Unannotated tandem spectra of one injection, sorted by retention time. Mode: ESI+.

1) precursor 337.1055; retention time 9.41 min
337.105:100
293.172:9
335.213:8
279.229:8
185.149:6
335.295:6
302.862:6
297.697:6
300.886:6
297.219:5
315.229:4
281.250:4

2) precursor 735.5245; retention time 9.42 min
735.519:100
184.072:67
733.554:17
337.110:14
731.578:12
421.259:12
732.563:11
185.080:11
467.328:10
549.528:9
144.072:9
733.313:9
321.245:9
430.734:9
477.368:8
418.277:8
558.483:8
339.294:8
733.608:8
311.250:7
359.158:7
559.484:6

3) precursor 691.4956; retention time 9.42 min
691.495:100
689.463:24
184.075:22
186.079:11
333.290:9
339.249:8
277.156:8
605.432:8
334.325:8
512.388:8
227.150:7
311.282:7
333.178:7
185.079:7
656.651:6
337.099:6
521.511:6
334.171:6
688.406:6

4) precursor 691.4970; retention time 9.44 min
691.494:100
184.075:22
333.172:10
656.626:7
550.489:7
612.808:7
549.494:6
185.071:6
689.425:5
126.061:5
529.927:5
182.117:5
313.088:5
384.318:5
376.730:5
376.297:5
688.561:4
418.294:4
688.473:4
688.398:4
689.556:3

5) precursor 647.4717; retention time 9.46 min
647.471:100
337.104:22
184.073:14
334.171:7
466.305:5
109.100:5
280.197:5
481.344:5
338.111:4
333.176:4
645.355:4
645.447:3
644.471:3

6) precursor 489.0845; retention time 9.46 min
149.024:100
489.083:58
417.031:21
150.027:15
245.080:13
299.127:13
172.957:10
412.320:10
349.282:9
265.255:9
363.185:8
307.260:8
205.083:7
173.083:6
418.024:6
460.357:6
251.239:6
419.021:6
487.363:6

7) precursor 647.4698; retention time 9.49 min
647.470:100
337.103:28
184.074:11
397.276:7
339.107:6
360.107:6
334.161:6
166.065:5
519.396:5
394.174:5
472.277:5
645.410:4
508.449:4
312.321:4
645.506:4
124.998:3
179.176:3
333.166:3
338.103:3

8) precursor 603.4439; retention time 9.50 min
603.446:100
337.106:13
542.350:10
274.144:8
337.235:7
483.320:6
326.277:6
201.126:6
327.211:6
239.098:6
219.135:5
600.407:5
482.328:5
338.113:5
365.152:4
246.147:4
274.223:4
370.189:4

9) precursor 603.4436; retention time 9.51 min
603.443:100
228.136:10
337.107:8
600.488:5
184.070:5
420.759:5
274.099:5
600.343:5
188.144:5
261.228:5
246.150:4
521.399:4
353.265:4
601.360:4
246.095:4
273.219:4
292.152:3
247.128:3
333.162:3
490.248:3
200.141:3

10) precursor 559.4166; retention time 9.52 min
559.420:100
333.163:9
404.295:6
181.107:6
335.305:6
233.077:5
301.137:5
227.030:5
311.254:5
556.388:4

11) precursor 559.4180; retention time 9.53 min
559.419:100
283.054:6
557.367:6
184.069:6
337.105:6
207.031:5
331.235:5
556.436:4
417.361:4
516.420:4
225.046:4
356.064:4
557.292:3
538.390:3

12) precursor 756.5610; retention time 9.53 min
184.074:100
576.504:18
738.551:11
739.556:9
577.508:8
125.000:7
595.509:7
754.560:7
430.291:7
753.497:7
686.045:6
389.262:6
290.252:6
356.147:5
181.164:5
362.286:5
629.597:5
239.175:5
613.555:5
256.210:5
516.339:5
185.076:4

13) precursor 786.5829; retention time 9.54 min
184.074:100
193.158:19
588.494:16
125.004:14
606.506:12
145.104:11
306.243:10
135.116:10
589.495:10
290.251:9
141.127:9
625.524:9
607.505:8
361.266:8
782.601:8
655.971:7
739.557:7
107.086:7
600.499:7
417.246:7
604.520:7
272.248:7

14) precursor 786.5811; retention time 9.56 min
184.074:100
606.512:17
576.490:13
194.161:10
607.508:10
738.549:9
124.998:9
289.216:9
624.528:8
577.494:8
193.159:7
604.535:7
770.580:7
783.533:6
96.093:6
147.083:6
784.593:5
127.113:5
185.078:5
166.070:5
739.552:5
179.145:5

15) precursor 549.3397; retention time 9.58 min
549.338:100
184.074:10
276.166:10
377.196:10
546.377:10
299.160:9
378.226:9
301.138:8
199.138:7
155.009:7
266.140:7
192.065:7
547.385:7
284.301:6
489.324:5
413.286:5
225.079:5
325.086:5
511.338:5
347.285:5
287.234:5
371.100:5

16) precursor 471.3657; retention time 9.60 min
471.365:100
257.251:10
455.354:7
437.006:7
139.074:6
349.276:6
447.760:6
229.060:6
439.321:6
245.157:6
469.250:4
237.228:4
331.262:4

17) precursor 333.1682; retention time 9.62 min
333.167:100
331.260:20
149.061:12
270.169:9
191.108:8
147.104:8
313.243:8
91.054:7
317.277:7
291.232:6
149.132:6
331.142:6
331.200:5
299.281:5

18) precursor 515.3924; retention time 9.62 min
515.391:100
239.237:12
257.248:8
288.240:4
513.334:4
251.261:4
205.132:4
471.352:4
255.115:4
289.244:4
109.110:3
329.139:3
467.344:3
251.237:3
289.130:3
123.118:3
251.125:3
266.138:3
287.233:3
275.254:2
265.253:2
259.205:2

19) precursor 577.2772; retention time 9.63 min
577.275:100
337.105:14
333.173:10
521.189:9
447.142:8
203.068:7
521.224:7
355.191:7
311.258:7
450.774:6
315.723:6
184.073:6
221.983:6
251.179:6
173.131:5
292.153:5
315.238:5
575.293:4
515.376:4
575.374:4
373.203:4
374.198:4

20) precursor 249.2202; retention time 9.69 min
249.222:100
111.079:25
247.207:25
107.089:23
203.100:18
122.071:17
247.163:15
93.073:14
136.086:12
125.095:12

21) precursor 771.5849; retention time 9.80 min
184.073:100
590.518:15
769.587:8
185.079:7
754.570:6
753.573:6
768.593:6
168.081:5
591.530:5
608.523:5
752.573:5
350.696:5
171.942:4
181.159:4
591.574:4
300.284:4
350.912:4
733.378:4
149.022:4
369.294:4
610.504:4
111.949:4

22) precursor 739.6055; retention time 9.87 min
381.299:100
382.300:33
184.073:12
385.233:9
383.305:4
725.533:4
337.108:3

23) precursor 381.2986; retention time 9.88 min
381.297:100
184.076:9
338.330:4
364.279:3
176.895:3
359.336:3
341.228:2
379.148:2
379.272:2

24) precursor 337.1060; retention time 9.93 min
337.106:100
335.186:16
335.252:11
155.151:6
293.170:6
152.057:6
288.241:5
294.179:4

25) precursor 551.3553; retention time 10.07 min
551.353:100
549.338:85
185.079:24
225.076:21
139.074:19
207.065:19
184.075:17
379.209:13
167.073:9
489.320:9
162.061:7
492.335:6
333.174:6
104.108:6
133.068:6
161.063:6
319.188:6
491.341:6
490.324:6
135.079:5
189.052:5
381.228:5

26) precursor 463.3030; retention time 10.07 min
463.301:100
351.183:9
461.321:6
184.075:5
148.111:4

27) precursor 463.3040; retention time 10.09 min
463.302:100
351.176:6
461.503:6
133.101:5
119.092:4
135.079:4
122.058:4
166.088:4
461.285:3

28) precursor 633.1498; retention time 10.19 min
633.149:100
293.172:24
357.067:14
372.099:14
631.394:12
371.099:12
225.064:10
447.126:10
248.129:10
223.064:8
294.175:8
226.039:7
225.039:7
266.142:7
630.399:6
205.092:6
629.500:6
287.006:6
299.058:6
373.100:6
356.062:6
177.107:5

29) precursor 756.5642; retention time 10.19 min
184.074:100
576.498:25
613.554:20
738.547:15
181.164:13
754.573:13
756.567:11
575.552:11
577.498:10
558.495:9
614.559:9
740.552:9
278.243:8
291.251:8
741.551:8
286.273:7
361.278:7
739.547:7
247.204:7
290.246:7
246.229:6
397.121:6

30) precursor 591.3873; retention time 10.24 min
591.385:100
479.262:13
558.486:10
576.492:10
480.253:9
337.111:9
193.161:9
589.419:8
293.120:7
574.524:5
181.157:5
305.132:5
588.416:5
478.291:5
311.258:5
94.066:5
243.139:4
450.414:4

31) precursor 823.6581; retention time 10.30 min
184.075:100
423.325:22
821.676:18
820.619:15
821.633:12
477.315:11
441.335:8
365.142:7
185.080:7
517.347:7
215.199:7
614.577:7
823.653:7
122.095:6
731.489:6
806.625:6
478.315:6
639.563:5
821.536:5
401.349:5
186.074:4
790.563:4

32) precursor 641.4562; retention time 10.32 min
477.319:100
280.160:87
474.279:52
639.429:52
586.403:48
333.167:47
452.306:39
153.003:39
362.161:37
340.176:35
216.141:34
414.266:34
472.264:34
207.138:30
234.152:29
161.130:24
188.150:24
366.151:24
534.307:23
529.328:22
370.267:22
298.179:21

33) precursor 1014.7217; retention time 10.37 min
560.392:100
561.396:36
558.375:22
477.318:18
563.347:12
478.327:11
500.376:8
448.263:7
560.650:5
171.072:5
564.372:4
562.398:4
337.118:4
557.454:4
480.324:4
641.443:4
705.434:4
1011.679:3
503.325:3

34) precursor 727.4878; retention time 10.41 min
337.105:100
333.165:19
727.480:19
184.076:17
338.108:15
413.267:13
388.244:7
414.273:7
478.318:6
474.363:6
339.294:6
477.318:5
725.591:5
357.240:5
168.079:5
590.547:5
341.264:5
339.111:5
87.014:5
412.490:4
337.183:4
319.188:4

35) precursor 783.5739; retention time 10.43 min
393.299:100
413.266:84
394.302:33
184.074:32
414.268:22
391.283:12
301.141:11
395.305:9
392.288:9
780.629:4
185.072:4
415.269:4
281.184:3
279.152:3
186.076:3

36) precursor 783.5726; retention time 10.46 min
413.268:100
391.283:69
392.285:29
414.270:29
393.297:19
184.074:18
301.142:7
415.272:5
279.158:4

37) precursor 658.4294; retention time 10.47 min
658.430:100
274.144:21
292.155:16
486.282:13
246.150:12
598.409:11
228.137:9
256.137:7
546.299:6
599.412:6
219.141:5
374.155:5
426.267:5
538.388:5
247.135:4
293.162:4
487.289:4
310.167:4
314.136:3
229.141:3
315.139:3
220.139:3

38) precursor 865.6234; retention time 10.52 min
865.621:100
184.072:18
862.654:15
572.393:14
486.360:11
524.407:10
573.410:9
605.402:9
157.119:9
586.463:9
862.602:9
231.160:9
210.156:8
382.924:8
401.200:8
864.103:8
683.542:8
861.574:6
680.550:6
602.550:6
574.388:6

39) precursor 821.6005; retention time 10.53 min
821.595:100
184.074:77
186.079:11
487.360:10
819.590:10
168.081:9
818.618:7
572.395:7
355.275:7
818.692:6
344.914:6
646.560:5
818.571:5
356.297:5
486.356:5
819.682:5
282.279:5
100.111:5
218.165:5
525.350:5
532.839:5
817.642:5

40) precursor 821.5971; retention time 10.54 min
821.594:100
184.073:87
486.358:12
185.076:11
819.630:8
818.584:7
125.001:6
819.518:5
200.121:5
300.302:5
215.141:5
646.577:5
184.004:5
343.239:5
168.077:4
487.359:4
433.326:4
792.566:4
355.301:4
361.247:4
817.610:4
639.549:3

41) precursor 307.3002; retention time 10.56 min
307.299:100
305.290:21
305.160:16
209.194:9
305.244:8
213.241:8
292.259:8
305.212:8
121.105:7
181.154:6
280.181:6
97.064:5
153.129:5

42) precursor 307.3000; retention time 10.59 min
307.298:100
305.301:17
305.250:12
305.160:10
151.112:8
105.072:7
122.095:7
181.161:7
292.273:7
305.349:5
213.244:5

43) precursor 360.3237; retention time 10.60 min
360.323:100
184.077:11
358.154:9
358.323:5
358.256:5

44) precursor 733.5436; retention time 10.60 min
733.542:100
184.074:33
549.529:6
729.544:5
729.594:5
153.163:4
730.585:4
591.534:4
185.074:4
168.068:4
475.389:4
303.306:3
413.277:3
337.111:3
365.131:3
704.519:3
290.170:3
386.300:3
442.276:3
731.466:3
590.549:2

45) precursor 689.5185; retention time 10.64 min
689.518:100
184.074:10
549.484:7
551.515:7
337.095:6
95.095:6
687.291:6
580.360:6
632.444:6
648.900:5
686.565:5
685.585:5
352.347:4
226.043:4
291.164:4
340.211:4
450.300:4
124.997:4
358.228:4
252.098:4
687.368:4
629.480:4

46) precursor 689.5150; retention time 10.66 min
689.516:100
184.074:20
686.433:12
660.477:11
685.451:9
502.337:8
438.296:8
532.967:8
610.467:8
580.365:8
550.492:7
333.175:6
299.255:6
548.505:6
520.327:6
687.563:6
249.120:6
337.099:6
590.531:5

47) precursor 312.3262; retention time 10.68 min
312.327:100
209.119:14
131.085:8
237.113:7
255.120:6
237.145:5
169.875:5
145.100:5
252.154:5
153.058:4
173.134:4
182.126:4
251.235:3

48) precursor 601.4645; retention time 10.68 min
601.467:100
322.174:11
584.461:8
184.069:8
598.533:7
276.152:6
301.224:6
261.114:5
599.427:5
598.479:4
598.431:4

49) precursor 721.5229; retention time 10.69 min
184.074:100
721.521:83
719.474:14
185.079:13
333.173:13
578.511:13
340.287:12
124.999:12
577.530:12
719.530:11
719.632:10
183.123:9
718.569:9
685.428:9
235.108:8
664.516:8
302.136:8
523.337:8
690.516:8
413.274:7
659.467:7
339.147:6

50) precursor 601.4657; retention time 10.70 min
601.466:100
192.072:7
322.164:6
599.514:5
304.154:5
584.404:4
95.083:4
184.073:4
453.345:4
117.076:4
598.490:4
280.150:4
217.129:4
355.146:4
449.247:4
434.297:4
235.132:3
137.059:3
263.153:3
277.179:3
291.192:3
173.158:3

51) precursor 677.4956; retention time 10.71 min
677.496:100
237.077:24
279.088:15
239.089:14
674.449:13
233.081:12
184.082:12
505.273:10
221.079:10
338.360:10
193.086:9
168.081:9
337.107:8
577.515:7
365.140:7
238.077:7
619.429:7
393.142:7
170.095:7
675.469:7
257.116:7
456.833:6

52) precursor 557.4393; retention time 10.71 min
557.439:100
555.380:8
300.293:8
554.551:7
542.502:6
283.288:6
172.114:5
283.230:5
399.312:4
237.130:4
311.292:4
337.102:4
555.553:4
295.163:4

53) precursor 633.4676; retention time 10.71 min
633.470:100
630.489:14
631.420:11
302.133:9
521.299:8
577.448:6
337.119:5
409.179:5

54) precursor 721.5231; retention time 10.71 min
721.518:100
184.074:66
719.473:14
337.102:11
717.546:9
718.557:8
577.520:7
578.545:7
144.094:6
152.077:6
191.137:6
578.505:6
383.250:5
413.280:5
659.462:5
325.276:4
660.449:4
125.007:4

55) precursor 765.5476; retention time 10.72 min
184.074:100
765.547:63
185.078:17
762.508:15
763.640:12
323.273:12
761.597:11
763.532:10
761.508:9
283.119:9
125.000:9
763.470:9
762.654:9
763.590:9
761.649:8
266.107:8
646.379:8
251.072:7
280.310:7
762.588:6
168.079:6
746.498:5

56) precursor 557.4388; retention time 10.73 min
557.438:100
554.550:12
555.550:10
555.369:10
555.412:8
270.281:7
173.094:6
138.105:6
271.288:5
554.287:5
399.310:5
290.243:4

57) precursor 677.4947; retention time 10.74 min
677.491:100
674.463:13
193.088:7
239.088:6
184.075:6
221.087:6
675.469:5
186.085:5
335.222:5
337.108:5
237.074:5
117.072:4
336.223:4
653.503:4
459.306:4
582.929:4
593.395:4
473.457:4
619.419:4
211.102:3
191.097:3
477.315:3

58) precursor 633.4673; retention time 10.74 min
633.470:100
337.113:8
409.185:5
321.252:4
521.299:4
631.006:4
243.118:4
631.474:4
338.094:4
631.406:4
171.070:3
522.297:3
577.447:3

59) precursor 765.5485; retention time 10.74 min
765.546:100
184.073:77
761.589:12
265.110:10
763.603:9
471.818:8
268.139:7
540.829:7
316.203:7
189.050:7
752.982:7
763.654:7
283.123:7
762.587:6
577.532:6
578.559:6
762.494:6
585.454:5
168.074:5
359.256:5
752.580:5
763.531:5

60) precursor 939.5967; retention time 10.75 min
939.596:100
935.649:3
472.242:3
219.175:3
415.181:2
471.234:2
936.635:2
661.405:2
528.297:2
527.299:1
750.424:1
184.075:1
416.170:1
676.349:1
749.418:1
220.182:1
584.368:1
205.126:1
529.302:1
807.493:1
620.294:1
200.118:1

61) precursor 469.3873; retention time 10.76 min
469.387:100
467.284:3
325.275:3
196.110:2
293.133:2
459.950:2
451.344:1

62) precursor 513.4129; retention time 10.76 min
513.412:100
510.343:4
511.351:4
511.394:3
455.339:3
164.067:3
146.116:3
471.787:2

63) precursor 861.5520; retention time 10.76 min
415.174:100
471.237:98
527.301:94
749.425:58
693.361:50
750.431:50
694.367:43
528.305:41
472.240:39
637.303:30
149.060:28
416.180:24
731.420:24
638.308:22
675.352:21
163.111:20
563.233:19
861.553:18
219.174:16
732.414:16
184.073:15
751.427:14

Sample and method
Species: Tunicata
Instrument: Bruker Maxis qTOF
Preparation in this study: Tunicate extracts analysed on a Bruker Maxis qTOF mass spectrometer.
Setting: South Africa marine collection
Method: Bruker Maxis qTOF
Material: tunicate extract
Study: South African Tunicate Collection
